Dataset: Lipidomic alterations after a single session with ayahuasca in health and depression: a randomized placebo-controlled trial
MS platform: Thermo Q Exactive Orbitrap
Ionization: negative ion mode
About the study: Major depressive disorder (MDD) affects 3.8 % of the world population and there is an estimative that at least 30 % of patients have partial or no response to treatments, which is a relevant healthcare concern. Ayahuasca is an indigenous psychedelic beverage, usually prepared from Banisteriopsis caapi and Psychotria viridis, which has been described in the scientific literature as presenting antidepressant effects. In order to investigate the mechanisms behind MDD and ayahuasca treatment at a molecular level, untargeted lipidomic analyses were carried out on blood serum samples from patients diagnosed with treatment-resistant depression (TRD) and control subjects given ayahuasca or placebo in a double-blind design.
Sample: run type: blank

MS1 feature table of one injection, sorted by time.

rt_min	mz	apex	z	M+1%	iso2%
8.11	389.1825	1.4e5	-	-	-
8.11	463.2929	1.1e5	-	-	-
8.12	379.2522	2.5e5	-	-	-
8.12	816.5755	2.4e5	-	-	-
8.12	868.6067	1.2e5	-	-	-
8.12	131.0713	1.1e5	-	-	-
8.12	503.2860	9.9e4	-	-	-
8.12	182.9886	9.8e4	-	-	-
8.12	116.9286	9.0e4	-	-	-
8.13	465.0466	2.7e5	-	-	-
8.13	357.1919	1.3e5	-	-	-
8.13	345.1921	1.2e5	-	-	-
8.13	173.1182	9.0e4	-	-	-
8.13	551.3430	8.9e4	-	-	-
8.13	517.3017	8.0e4	-	-	-
8.14	843.5941	3.5e5	-	-	-
8.14	178.0955	1.6e5	-	-	-
8.14	360.9770	1.4e5	-	-	-
8.14	599.2153	1.4e5	-	-	-
8.14	452.0732	1.0e5	-	-	-
8.14	347.1714	9.0e4	-	-	-
8.14	234.9755	7.6e4	-	-	-
8.16	141.0226	2.7e5	-	-	-
8.16	200.1738	1.5e5	-	-	-
8.16	241.1810	1.4e5	-	-	-
8.16	415.2334	1.3e5	-	-	-
8.16	377.0037	1.3e5	-	-	-
8.16	543.3208	1.3e5	-	-	-
8.16	315.1810	9.9e4	-	-	-
8.16	188.8976	8.3e4	-	-	-
8.16	171.0664	7.3e4	-	-	-
8.17	817.5788	1.5e5	-	-	-
8.17	445.2432	1.0e5	-	-	-
8.18	431.2282	1.7e5	-	-	-
8.18	393.2672	1.1e5	-	-	-
8.18	495.4418	9.6e4	-	-	-
8.18	188.0355	9.4e4	-	-	-
8.19	789.6128	3.0e5	1	53	-
8.19	563.2800	1.8e5	-	-	-
8.19	438.2778	1.6e5	-	-	-
8.19	257.2396	1.5e5	-	-	-
8.19	568.2260	1.3e5	-	-	-
8.19	569.2233	1.2e5	-	-	-
8.19	621.2083	1.1e5	-	-	-
8.19	157.0060	1.1e5	-	-	-
8.19	127.0765	9.4e4	-	-	-
8.19	459.2614	8.9e4	-	-	-
8.19	269.1398	8.6e4	-	-	-
8.19	155.1076	7.5e4	-	-	-
8.21	778.5871	2.0e5	-	-	-
8.21	300.0807	1.5e5	-	-	-
8.21	479.2872	1.4e5	-	-	-
8.21	283.1916	1.1e5	-	-	-
8.21	331.1765	9.8e4	-	-	-
8.22	763.5877	1.7e5	-	-	-
8.22	390.9142	1.0e5	-	-	-
8.23	242.2207	3.1e5	-	-	-
8.23	411.3483	1.5e5	-	-	-
8.23	173.0819	1.4e5	-	-	-
8.23	403.1968	1.3e5	-	-	-
8.23	200.9453	1.1e5	-	-	-
8.23	257.1762	1.0e5	-	-	-
8.23	468.5513	8.9e4	-	-	-
8.24	775.6141	2.8e5	-	-	-
8.24	253.2174	2.2e5	-	-	-
8.24	557.2986	1.9e5	-	-	-
8.24	473.2814	1.7e5	-	-	-
8.24	565.2680	1.4e5	-	-	-
8.24	675.2905	1.4e5	-	-	-
8.24	365.0316	1.3e5	-	-	-
8.24	396.9835	1.1e5	-	-	-
8.24	341.2698	1.1e5	-	-	-
8.24	779.5892	1.1e5	-	-	-
8.24	301.1293	1.1e5	-	-	-
8.24	275.0264	1.0e5	-	-	-
8.24	471.2624	1.0e5	-	-	-
8.24	717.4629	9.6e4	-	-	-
8.26	597.2177	2.9e5	-	-	-
8.26	329.1605	1.3e5	-	-	-
8.26	285.2074	1.3e5	-	-	-
8.26	403.2702	1.3e5	-	-	-
8.26	472.2842	1.2e5	-	-	-
8.26	387.3297	1.1e5	-	-	-
8.27	548.2579	3.1e5	-	-	-
8.27	466.2821	2.3e5	-	-	-
8.27	331.1398	1.7e5	-	-	-
8.27	100.9336	1.5e5	-	-	-
8.27	162.0197	1.4e5	-	-	-
8.27	224.0233	1.4e5	-	-	-
8.27	298.2467	1.2e5	-	-	-
8.27	141.0090	1.1e5	-	-	-
8.27	357.1916	8.3e4	-	-	-
8.28	186.1136	1.6e5	-	-	-
8.28	327.1805	1.5e5	-	-	-
8.28	245.9970	1.5e5	-	-	-
8.28	474.8535	1.2e5	-	-	-
8.28	137.0246	1.2e5	-	-	-
8.28	294.8885	1.1e5	-	-	-
8.28	141.0921	9.8e4	-	-	-
8.28	378.0600	9.2e4	-	-	-
8.29	241.1446	1.6e5	-	-	-
8.29	313.2382	1.2e5	-	-	-
8.29	621.2624	1.2e5	-	-	-
8.29	278.0010	1.1e5	-	-	-
8.29	431.0301	1.1e5	-	-	-
8.29	433.2098	1.1e5	-	-	-
8.29	229.1445	1.1e5	-	-	-
8.30	318.9951	1.8e5	-	-	-
8.30	586.3331	1.5e5	-	-	-
8.30	178.0954	1.3e5	-	-	-
8.30	176.9810	1.1e5	-	-	-
8.32	228.0454	2.0e5	-	-	-
8.32	201.0769	1.6e5	-	-	-
8.32	183.0330	1.2e5	-	-	-
8.32	301.0109	1.1e5	-	-	-
8.32	253.1445	1.1e5	-	-	-
8.32	287.0445	8.8e4	-	-	-
8.33	817.5788	1.6e5	1	78	-
8.33	299.1498	1.5e5	-	-	-
8.33	125.0432	1.4e5	-	-	-
8.33	423.2598	1.2e5	-	-	-
8.34	215.1289	2.0e5	-	-	-
8.34	243.1238	1.8e5	-	-	-
8.34	141.0623	1.5e5	-	-	-
8.34	360.9770	1.3e5	-	-	-
8.35	373.1864	1.8e5	-	-	-
8.35	463.3279	1.8e5	-	-	-
8.35	359.1712	1.6e5	-	-	-
8.36	567.2244	2.2e5	-	-	-
8.36	369.3011	1.9e5	-	-	-
8.36	282.2521	1.8e5	-	-	-
8.36	437.0256	1.6e5	-	-	-
8.36	146.9690	1.4e5	-	-	-
8.36	495.3177	1.3e5	-	-	-
8.36	259.1553	1.3e5	-	-	-
8.36	224.9930	1.1e5	-	-	-
8.38	243.1602	1.6e5	-	-	-
8.38	315.9274	1.6e5	-	-	-
8.38	361.1869	1.5e5	-	-	-
8.38	466.0425	1.5e5	-	-	-
8.38	790.6140	1.4e5	-	-	-
8.38	466.4334	1.1e5	-	-	-
8.39	248.0800	2.4e5	-	-	-
8.39	485.2133	1.7e5	-	-	-
8.39	112.0016	1.4e5	-	-	-
8.39	216.9171	1.3e5	-	-	-
8.39	291.0075	1.1e5	-	-	-
8.40	414.8867	2.7e5	-	-	-
8.40	418.9137	1.6e5	-	-	-
8.40	315.1811	1.6e5	-	-	-
8.40	173.0454	1.3e5	-	-	-
8.40	393.1708	1.0e5	-	-	-
8.41	423.3842	3.3e5	-	-	-
8.41	267.2331	2.2e5	-	-	-
8.41	157.0506	2.0e5	-	-	-
8.41	280.2364	1.7e5	-	-	-
8.41	345.1556	1.6e5	-	-	-
8.41	173.0818	1.5e5	-	-	-
8.41	529.2692	1.5e5	-	-	-
8.41	588.3068	1.4e5	-	-	-
8.41	209.0043	1.1e5	-	-	-
8.43	271.2282	1.4e5	-	-	-
8.43	141.0533	1.4e5	-	-	-
8.44	311.2956	3.8e5	-	-	-
8.44	465.0475	3.2e5	-	-	-
8.44	357.1920	1.6e5	-	-	-
8.44	140.9720	1.5e5	-	-	-
8.44	227.1289	1.5e5	-	-	-
8.44	495.4420	1.4e5	-	-	-
8.44	194.9886	1.1e5	-	-	-
8.45	840.5759	3.4e5	1	65	-
8.45	460.3305	2.7e5	-	-	-
8.45	647.5113	2.6e5	-	-	-
8.45	525.3094	2.5e5	-	-	-
8.45	537.4878	2.4e5	-	-	-
8.45	532.2868	2.1e5	-	-	-
8.45	141.0124	2.1e5	-	-	-
8.45	168.0196	1.9e5	-	-	-
8.45	300.0809	1.8e5	-	-	-
8.45	775.6127	1.8e5	-	-	-
8.45	525.2503	1.7e5	-	-	-
8.45	731.4779	1.7e5	-	-	-
8.45	217.1081	1.7e5	-	-	-
8.45	197.9632	1.7e5	-	-	-
8.45	438.2777	1.4e5	-	-	-
8.46	434.9331	1.9e5	-	-	-
8.46	543.3208	1.7e5	-	-	-
8.46	174.9925	1.5e5	-	-	-
8.46	183.0048	1.3e5	-	-	-
8.46	203.9907	1.3e5	-	-	-
8.48	463.2931	2.6e5	-	-	-
8.48	625.2865	1.9e5	-	-	-
8.48	241.1446	1.7e5	-	-	-
8.48	394.9809	1.6e5	-	-	-
8.48	155.1077	1.4e5	-	-	-
8.48	300.2626	1.4e5	-	-	-
8.48	687.5417	1.3e5	-	-	-
8.48	387.3295	1.2e5	-	-	-
8.49	565.2674	1.5e5	-	-	-
8.49	299.1864	1.3e5	-	-	-
8.49	301.0775	1.1e5	-	-	-
8.49	413.2203	1.1e5	-	-	-
8.49	287.0447	9.9e4	-	-	-
8.50	377.0037	2.0e5	-	-	-
8.50	433.3170	2.0e5	-	-	-
8.50	239.1289	1.8e5	-	-	-
8.50	465.2252	1.5e5	-	-	-
8.50	676.2926	1.5e5	-	-	-
8.50	403.1963	1.3e5	-	-	-
8.51	293.8913	1.8e5	-	-	-
8.51	387.2030	1.8e5	-	-	-
8.51	466.0416	1.5e5	-	-	-
8.51	162.0196	1.4e5	-	-	-
8.51	216.0042	1.2e5	-	-	-
8.51	112.0015	1.2e5	-	-	-
8.51	346.8781	1.0e5	-	-	-
8.51	159.9755	1.0e5	-	-	-
8.52	217.0140	3.1e5	-	-	-
8.52	509.3342	1.6e5	-	-	-
8.52	359.2080	1.4e5	-	-	-
8.52	847.6251	1.4e5	-	-	-
8.54	337.2360	3.8e5	-	-	-
8.54	509.3516	3.6e5	-	-	-
8.54	216.9918	3.6e5	-	-	-
8.54	454.2918	3.4e5	-	-	-
8.54	141.0111	3.4e5	-	-	-
8.54	465.2535	2.6e5	-	-	-
8.54	544.2309	2.0e5	-	-	-
8.54	660.5532	2.0e5	-	-	-
8.54	126.9050	1.9e5	-	-	-
8.54	465.2345	1.5e5	-	-	-
8.54	661.5509	1.4e5	-	-	-
8.54	178.0954	1.4e5	-	-	-
8.54	173.0455	1.3e5	-	-	-
8.54	343.1761	1.3e5	-	-	-
8.54	331.1770	1.2e5	-	-	-
8.55	297.2800	2.9e5	-	-	-
8.55	141.0920	1.6e5	-	-	-
8.55	259.1189	1.4e5	-	-	-
8.55	183.0330	1.3e5	-	-	-
8.55	561.3259	1.3e5	-	-	-
8.56	313.1652	2.2e5	-	-	-
8.56	390.2957	1.3e5	-	-	-
8.57	717.4621	2.1e5	-	-	-
8.57	200.9452	1.6e5	-	-	-
8.57	241.1809	1.5e5	-	-	-
8.58	547.2958	2.8e5	-	-	-
8.58	228.2050	2.6e5	-	-	-
8.58	141.0614	1.6e5	-	-	-
8.58	134.8650	1.4e5	-	-	-
8.58	229.1442	1.3e5	-	-	-
8.58	495.4418	1.2e5	-	-	-
8.58	669.2572	1.1e5	-	-	-
8.60	621.2618	1.9e5	-	-	-
8.60	487.2094	1.6e5	-	-	-
8.60	224.0233	1.6e5	-	-	-
8.60	173.1181	1.4e5	-	-	-
8.60	142.0121	1.0e5	-	-	-
8.61	793.5678	2.2e5	-	-	-
8.61	331.1397	1.6e5	-	-	-
8.61	484.3132	1.5e5	-	-	-
8.61	122.0328	1.3e5	-	-	-
8.62	846.6200	3.1e5	-	-	-
8.62	492.2467	3.1e5	-	-	-
8.62	408.2865	2.1e5	-	-	-
8.62	227.1291	1.9e5	-	-	-
8.62	485.2135	1.8e5	-	-	-
8.62	357.1922	1.8e5	-	-	-
8.62	347.1714	1.5e5	-	-	-
8.62	778.5876	1.4e5	-	-	-
8.63	545.2848	3.5e5	-	-	-
8.63	249.1496	1.5e5	-	-	-
8.63	156.0050	1.1e5	-	-	-
8.64	330.8929	2.5e5	-	-	-
8.64	327.2539	1.8e5	-	-	-
8.64	479.3056	1.8e5	-	-	-
8.64	418.3250	1.6e5	-	-	-
8.64	264.9460	1.3e5	-	-	-
8.64	301.0107	1.3e5	-	-	-
8.66	217.1081	2.1e5	-	-	-
8.66	213.0153	2.0e5	-	-	-
8.66	113.0608	1.9e5	-	-	-
8.66	255.9489	1.7e5	-	-	-
8.66	169.0170	1.4e5	-	-	-
8.66	168.0196	1.4e5	-	-	-
8.66	415.2326	1.3e5	-	-	-
8.66	412.9514	1.3e5	-	-	-
8.66	194.9886	1.2e5	-	-	-
8.67	391.3056	2.8e5	-	-	-
8.67	118.9695	2.2e5	-	-	-
8.67	270.2522	2.1e5	-	-	-
8.67	603.3062	1.9e5	-	-	-
8.67	421.3094	1.8e5	-	-	-
8.67	203.9906	1.7e5	-	-	-
8.67	329.1606	1.5e5	-	-	-
8.67	173.0818	1.3e5	-	-	-
8.67	287.0447	1.2e5	-	-	-
8.67	123.9020	1.2e5	-	-	-
8.68	659.5498	4.0e5	1	66	-
8.68	200.1738	1.6e5	-	-	-
8.68	548.2969	1.5e5	-	-	-
8.68	366.2704	1.3e5	-	-	-
8.68	245.9970	1.1e5	-	-	-
8.69	563.2746	2.8e5	-	-	-
8.69	301.1296	1.6e5	-	-	-
8.69	126.9871	1.5e5	-	-	-
8.69	215.1289	1.4e5	-	-	-
8.69	229.1080	1.3e5	-	-	-
8.70	466.2651	2.2e5	-	-	-
8.70	605.2503	2.1e5	-	-	-
8.70	543.3201	1.8e5	-	-	-
8.70	276.9428	1.4e5	-	-	-
8.70	367.2613	1.3e5	-	-	-
8.72	855.5922	2.7e5	-	-	-
8.72	144.1110	1.7e5	-	-	-
8.72	141.0615	1.6e5	-	-	-
8.72	629.3386	1.6e5	-	-	-
8.72	466.5837	1.6e5	-	-	-
8.72	229.1444	1.6e5	-	-	-
8.73	372.3040	2.9e5	-	-	-
8.73	199.1340	2.1e5	-	-	-
8.73	621.2077	2.1e5	-	-	-
8.73	484.3126	2.1e5	-	-	-
8.73	211.1340	1.9e5	-	-	-
8.73	517.2799	1.5e5	-	-	-
8.73	371.1702	1.5e5	-	-	-
8.73	375.2029	1.4e5	-	-	-
8.73	389.1822	1.3e5	-	-	-
8.73	142.0121	9.9e4	-	-	-
8.74	298.1566	1.8e5	-	-	-
8.74	747.3300	1.1e5	-	-	-
8.74	267.2329	9.6e4	-	-	-
8.75	641.2615	3.1e5	-	-	-
8.75	465.2534	3.0e5	-	-	-
8.75	775.6131	2.3e5	-	-	-
8.75	495.3454	2.3e5	-	-	-
8.75	621.2622	2.1e5	-	-	-
8.75	731.4773	2.1e5	-	-	-
8.75	853.5342	1.9e5	-	-	-
8.75	257.1031	1.6e5	-	-	-
8.75	434.8604	1.5e5	-	-	-
8.77	273.1346	2.0e5	-	-	-
8.77	364.9856	1.6e5	-	-	-
8.77	445.2429	1.5e5	-	-	-
8.77	287.0446	1.5e5	-	-	-
8.77	411.3483	1.5e5	-	-	-
8.77	137.0244	1.3e5	-	-	-
8.77	116.4532	1.3e5	-	-	-
8.77	225.1133	1.1e5	-	-	-
8.78	401.2187	2.1e5	-	-	-
8.78	271.2281	1.8e5	-	-	-
8.78	203.0296	1.8e5	-	-	-
8.78	361.1870	1.6e5	-	-	-
8.78	546.2813	1.5e5	-	-	-
8.78	449.0992	1.4e5	-	-	-
8.78	588.3072	1.2e5	-	-	-
8.79	325.3113	3.7e5	-	-	-
8.79	141.0228	3.4e5	-	-	-
8.79	640.2658	2.6e5	-	-	-
8.79	681.3024	2.3e5	-	-	-
8.79	336.9099	2.0e5	-	-	-
8.79	487.2093	1.8e5	-	-	-
8.79	625.2869	1.7e5	-	-	-
8.79	100.9336	1.7e5	-	-	-
8.79	227.1653	1.5e5	-	-	-
8.79	509.3337	1.5e5	-	-	-
8.79	186.1136	1.2e5	-	-	-
8.80	465.5821	3.8e5	-	-	-
8.80	548.2977	2.4e5	-	-	-
8.80	517.2654	1.9e5	-	-	-
8.80	664.3214	1.9e5	-	-	-
8.80	294.1793	1.3e5	-	-	-
8.80	194.9886	1.3e5	-	-	-
8.80	200.9452	1.2e5	-	-	-
8.80	354.0143	1.1e5	-	-	-
8.81	487.2898	3.0e5	-	-	-
8.81	336.9644	2.2e5	-	-	-
8.81	132.8678	1.5e5	-	-	-
8.81	418.3253	1.5e5	-	-	-
8.81	333.1556	1.2e5	-	-	-
8.83	565.2677	1.3e5	-	-	-
8.84	168.0197	1.8e5	-	-	-
8.84	442.9796	1.7e5	-	-	-
8.84	209.0043	1.4e5	-	-	-
8.84	301.1656	1.4e5	-	-	-
8.84	116.0800	1.4e5	-	-	-
8.84	122.0328	1.2e5	-	-	-
8.84	366.2693	1.1e5	-	-	-
8.84	221.9994	1.0e5	-	-	-
8.85	202.0294	3.1e5	-	-	-
8.85	242.1761	2.4e5	-	-	-
8.85	318.9950	1.8e5	-	-	-
8.85	200.1737	1.7e5	-	-	-
8.85	125.0972	1.3e5	-	-	-
8.85	503.2860	1.2e5	-	-	-
8.86	173.1181	1.2e5	-	-	-
8.87	304.9642	2.5e5	-	-	-
8.87	375.1662	1.9e5	-	-	-
8.87	217.0880	1.6e5	-	-	-
8.87	241.1807	1.4e5	-	-	-
